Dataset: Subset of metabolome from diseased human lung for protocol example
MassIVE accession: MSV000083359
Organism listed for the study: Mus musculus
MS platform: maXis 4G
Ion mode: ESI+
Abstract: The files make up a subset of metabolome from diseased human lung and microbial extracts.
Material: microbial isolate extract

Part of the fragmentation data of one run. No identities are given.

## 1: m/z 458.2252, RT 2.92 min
134.0499/0.042,
167.0829/0.082,
168.0295/0.089,
183.1454/0.068,
184.1061/0.081,
184.1560/0.056,
189.0502/0.108,
211.1424/0.069,
212.1058/0.096,
212.1446/0.049,
213.0897/0.088,
214.0319/0.048,
215.1371/0.066,
230.0701/0.041,
230.1142/0.197,
231.0623/0.194,
248.0847/0.177,
249.0962/0.039,
325.1880/0.060,
328.1176/0.044,
345.1423/0.292,
346.1422/0.052,
458.2229/1.000

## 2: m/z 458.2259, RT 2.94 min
125.0687/0.038,
150.0165/0.055,
152.0552/0.049,
167.0827/0.046,
168.0333/0.043,
171.0437/0.044,
184.1091/0.060,
184.1539/0.042,
185.0935/0.040,
189.0489/0.125,
201.1236/0.051,
211.1461/0.087,
212.1030/0.232,
213.0497/0.044,
213.0880/0.047,
214.0328/0.157,
215.1395/0.043,
229.1555/0.040,
230.1112/0.216,
230.1621/0.037,
231.0594/0.128,
231.1115/0.049,
248.0886/0.139,
325.1834/0.035,
328.1127/0.144,
343.1993/0.040,
345.1404/0.448,
346.1447/0.115,
458.2258/1.000

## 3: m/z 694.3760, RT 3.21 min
120.0814/0.085,
129.1026/0.122,
155.0831/0.063,
171.0726/0.065,
173.0911/0.053,
181.1005/0.089,
212.1382/0.100,
213.1215/0.084,
217.1311/0.148,
230.1488/0.095,
234.1172/0.087,
245.1291/0.118,
248.1609/0.076,
282.1435/0.070,
300.1566/0.066,
331.1873/0.058,
346.1715/0.116,
428.2421/0.047,
446.2617/0.065,
547.3189/0.092,
692.4512/0.050,
694.3741/1.000

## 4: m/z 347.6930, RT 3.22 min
103.0528/0.130,
120.0809/0.957,
121.0838/0.125,
129.1019/0.527,
130.0479/0.033,
130.0866/0.122,
155.0808/0.044,
155.1199/0.036,
157.0999/0.035,
171.1139/0.107,
175.1050/0.054,
181.0979/0.097,
185.0904/0.085,
199.1084/0.045,
212.1385/0.060,
217.1329/0.129,
230.1495/0.122,
231.1393/0.035,
245.1286/0.064,
248.1588/0.082,
264.1362/0.030,
265.1505/0.044,
274.1573/1.000,
275.1614/0.093,
282.1463/0.049,
331.1954/0.037,
338.6844/0.088,
339.1850/0.043,
347.6915/0.637

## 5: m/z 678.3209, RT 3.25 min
129.1007/0.038,
147.0780/0.078,
157.0976/0.122,
185.0915/0.099,
187.1030/0.040,
189.0882/0.038,
217.0791/0.077,
227.0560/0.051,
227.1001/0.048,
235.0853/0.295,
236.0837/0.052,
244.1291/0.344,
245.0788/0.074,
245.1304/0.086,
246.0851/0.042,
294.1227/0.079,
298.1365/0.040,
304.1038/0.346,
305.1056/0.050,
322.1142/0.348,
323.1165/0.108,
324.1188/0.067,
332.1433/0.265,
333.1484/0.131,
344.1579/0.050,
345.1830/0.038,
357.2214/0.045,
389.1852/0.086,
390.1826/0.064,
407.2055/0.122,
417.1841/0.056,
435.1968/0.151,
639.2427/0.041,
675.2859/0.299,
676.2907/0.233,
678.3204/1.000

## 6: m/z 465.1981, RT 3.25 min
116.0713/0.131,
117.0755/0.061,
119.0479/0.109,
120.0774/0.065,
136.0749/1.000,
137.0791/0.094,
143.0820/0.114,
159.0759/0.100,
171.0742/0.057,
187.0719/0.154,
189.0780/0.071,
211.1043/0.079,
213.1224/0.127,
226.1209/0.063,
244.1286/0.062,
261.1250/0.065,
279.1334/0.229,
280.1385/0.055,
305.1123/0.115,
318.1309/0.112,
322.1361/0.069,
338.1731/0.053,
350.1345/0.430,
351.1346/0.180,
356.1507/0.054,
400.6789/0.070,
462.2332/0.070,
463.2174/0.073,
465.1947/0.333

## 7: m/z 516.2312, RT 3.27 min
173.0921/1.000,
174.0953/0.073,
185.0555/0.125,
203.0665/0.107,
231.0613/0.054,
286.1749/0.055,
316.1485/0.040,
344.1443/0.111,
354.1707/0.035,
516.2265/0.073

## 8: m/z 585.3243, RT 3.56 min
98.0571/0.064,
115.0843/0.100,
118.0938/0.057,
157.0605/0.048,
171.0750/0.059,
183.1462/0.061,
187.1048/0.052,
211.1402/0.062,
213.0871/0.049,
215.1368/0.061,
226.1170/0.125,
230.1144/0.065,
247.1127/0.065,
258.1081/0.077,
304.1416/0.045,
341.1562/0.061,
355.1583/0.052,
356.1602/0.059,
357.1780/0.100,
373.1664/0.053,
375.1802/0.049,
401.1818/0.056,
468.2367/0.050,
472.2332/0.045,
497.2673/0.055,
583.2692/0.050,
585.3227/1.000

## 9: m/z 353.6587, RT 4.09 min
267.1010/0.091,
268.0554/0.063,
269.0468/0.083,
296.1447/0.136,
297.1140/0.415,
321.1306/0.074,
323.6631/0.081,
345.1469/0.061,
353.6600/1.000

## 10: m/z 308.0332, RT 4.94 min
108.0456/0.152,
154.0611/0.167,
156.0107/0.375,
156.0755/1.000,
173.0578/0.252,
206.0646/0.153,
207.0545/0.173,
218.0231/0.186,
245.1016/0.294,
308.0332/0.200

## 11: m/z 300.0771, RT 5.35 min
243.0750/0.115,
244.0873/0.031,
272.0824/0.122,
300.0768/1.000

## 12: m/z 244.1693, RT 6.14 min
158.0581/0.085,
159.0681/0.570,
160.0714/0.085,
172.0765/0.205,
173.0861/0.080,
184.0753/0.472,
185.0807/0.170,
186.0900/0.048,
199.1000/0.037,
200.0572/0.051,
242.1533/0.634,
244.1689/1.000

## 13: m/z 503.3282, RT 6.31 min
244.1694/1.000,
245.1718/0.188,
246.1740/0.036,
260.1641/0.829,
261.1671/0.209,
262.1671/0.031

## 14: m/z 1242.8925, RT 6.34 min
355.2631/0.526,
356.2659/0.135,
357.2687/0.072,
373.2723/0.923,
374.2762/0.450,
375.2859/0.041,
391.2875/0.251,
392.2892/0.062,
426.3213/0.959,
427.3248/0.299,
431.2774/0.093,
799.5798/0.090,
800.5865/0.041,
817.5842/0.405,
818.5808/0.202,
819.5654/0.043,
834.6099/1.000,
835.6116/0.555,
836.6118/0.219,
837.6205/0.041,
838.6025/0.046,
839.5657/0.084

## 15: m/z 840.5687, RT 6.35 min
355.2624/0.066,
356.2689/0.084,
357.2704/0.057,
373.2754/0.040,
374.2786/0.033,
375.2835/0.030,
427.3232/0.037,
431.2790/1.000,
432.2825/0.338,
433.2836/0.071,
449.2843/0.070,
819.5875/0.054,
820.5943/0.037,
840.5723/0.177

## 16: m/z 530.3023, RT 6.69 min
258.1848/0.188,
259.1879/0.089,
260.1604/0.031,
270.1846/1.000,
271.1874/0.293,
272.1920/0.053,
530.3041/0.042

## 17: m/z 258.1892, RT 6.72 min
130.0656/0.018,
146.0600/0.045,
147.0679/0.058,
159.0696/0.488,
160.0728/0.119,
172.0766/0.303,
173.0826/0.063,
175.0639/0.394,
176.0679/0.032,
186.0921/0.026,
188.0707/0.070,
189.0783/0.019,
258.1886/1.000

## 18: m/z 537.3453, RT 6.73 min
197.0427/0.058,
200.9556/0.078,
258.1883/0.078,
262.9284/0.061,
270.1847/0.145,
271.1864/0.066,
275.1830/0.056,
280.1670/1.000,
281.1392/0.153,
281.1720/0.245,
282.1475/0.239,
298.1767/0.072,
398.9050/0.055

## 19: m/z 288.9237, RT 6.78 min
175.0643/1.000,
176.0735/0.275,
177.0746/0.332,
188.0701/0.444,
189.0737/0.260,
202.0901/0.208,
220.9343/0.246

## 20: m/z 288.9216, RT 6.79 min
158.9622/0.325,
175.0611/1.000,
188.0693/0.416,
220.9339/0.256,
287.1838/0.285

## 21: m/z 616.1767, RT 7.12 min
232.9089/0.042,
499.1559/0.060,
555.1718/0.083,
557.1626/0.573,
558.1653/0.220,
559.1714/0.067,
614.1744/0.052,
616.1724/1.000

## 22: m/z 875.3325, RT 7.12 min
558.1655/0.040,
614.1790/0.066,
615.1783/0.039,
616.1770/1.000,
617.1808/0.362,
618.1804/0.120,
619.1791/0.049,
875.3287/0.084

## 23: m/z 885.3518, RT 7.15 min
557.1573/0.039,
614.1774/0.087,
615.1829/0.038,
616.1750/1.000,
617.1767/0.356,
618.1799/0.072,
885.3528/0.071

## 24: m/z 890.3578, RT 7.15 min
557.1580/0.045,
616.1751/1.000,
617.1771/0.563,
618.1811/0.143,
887.3680/0.210,
888.3688/0.175

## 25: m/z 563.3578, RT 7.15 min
292.1652/0.141,
294.1814/1.000,
295.1840/0.174,
312.1913/0.042

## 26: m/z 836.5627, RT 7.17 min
294.1812/1.000,
295.1846/0.226,
565.3749/0.386,
566.3751/0.116,
567.3796/0.033

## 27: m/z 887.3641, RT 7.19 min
557.1624/0.030,
614.1771/0.058,
615.1874/0.030,
616.1747/1.000,
617.1765/0.387,
618.1787/0.094,
887.3660/0.227

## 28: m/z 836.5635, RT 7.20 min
294.1821/1.000,
295.1844/0.151,
312.1927/0.047,
565.3740/0.275,
566.3766/0.111

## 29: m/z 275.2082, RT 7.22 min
159.0673/0.250,
160.0710/0.283,
161.0745/0.032,
172.0749/0.097,
173.0787/0.179,
272.2004/0.158,
273.2056/1.000

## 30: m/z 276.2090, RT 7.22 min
159.0671/0.049,
160.0701/0.117,
161.0728/0.078,
173.0774/0.064,
174.0804/0.048,
273.2016/0.140,
274.2065/1.000

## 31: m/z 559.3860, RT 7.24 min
272.1999/1.000,
273.2026/0.170,
288.1944/0.722,
289.1972/0.122

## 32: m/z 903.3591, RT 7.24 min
294.1739/0.067,
356.9050/0.053,
557.1551/0.045,
614.1757/0.080,
615.1752/0.058,
616.1729/1.000,
617.1789/0.467,
618.1765/0.085,
619.1826/0.040,
903.3641/0.345

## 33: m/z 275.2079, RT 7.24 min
159.0674/0.218,
160.0709/0.228,
172.0750/0.087,
173.0784/0.148,
272.1998/0.154,
273.2052/1.000

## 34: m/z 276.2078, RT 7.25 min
159.0665/0.053,
160.0705/0.165,
161.0724/0.088,
173.0788/0.054,
174.0810/0.067,
175.0617/0.031,
273.2032/0.116,
274.2062/1.000

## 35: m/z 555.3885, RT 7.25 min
270.1834/0.035,
272.1996/1.000,
273.2028/0.084,
284.1987/0.330,
285.2002/0.084,
288.1935/0.689

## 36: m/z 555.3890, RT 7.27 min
270.1835/0.085,
272.1998/1.000,
273.2010/0.064,
284.2003/0.273,
285.2039/0.038,
286.1750/0.037,
288.1946/0.694

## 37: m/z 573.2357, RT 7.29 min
159.0666/0.076,
284.2006/0.055,
286.1785/0.063,
288.1947/1.000,
289.1978/0.303,
437.2630/0.192,
438.2502/0.049,
438.2784/0.054,
573.2357/0.120

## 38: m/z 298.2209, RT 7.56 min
130.0656/0.021,
158.0602/0.063,
159.0699/0.523,
160.0737/0.212,
161.0762/0.016,
172.0776/0.523,
173.0828/0.273,
174.0852/0.025,
184.0757/0.093,
185.0829/0.055,
186.0917/0.129,
187.0936/0.016,
198.0917/0.075,
199.0984/0.057,
200.1069/0.043,
212.1065/0.022,
214.1222/0.023,
296.1998/0.017,
298.2200/1.000

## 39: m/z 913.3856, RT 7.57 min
226.9546/0.039,
320.1989/1.000,
321.2027/0.199,
614.1707/0.035,
616.1757/0.245,
617.1786/0.130,
617.4095/0.573,
618.1824/0.057,
618.4063/0.184,
619.4232/0.091,
913.3895/0.098

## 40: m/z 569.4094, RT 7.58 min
159.0728/0.034,
172.0754/0.031,
270.1851/0.048,
272.2002/0.566,
273.2026/0.087,
286.2176/0.042,
298.2158/1.000,
299.2188/0.222
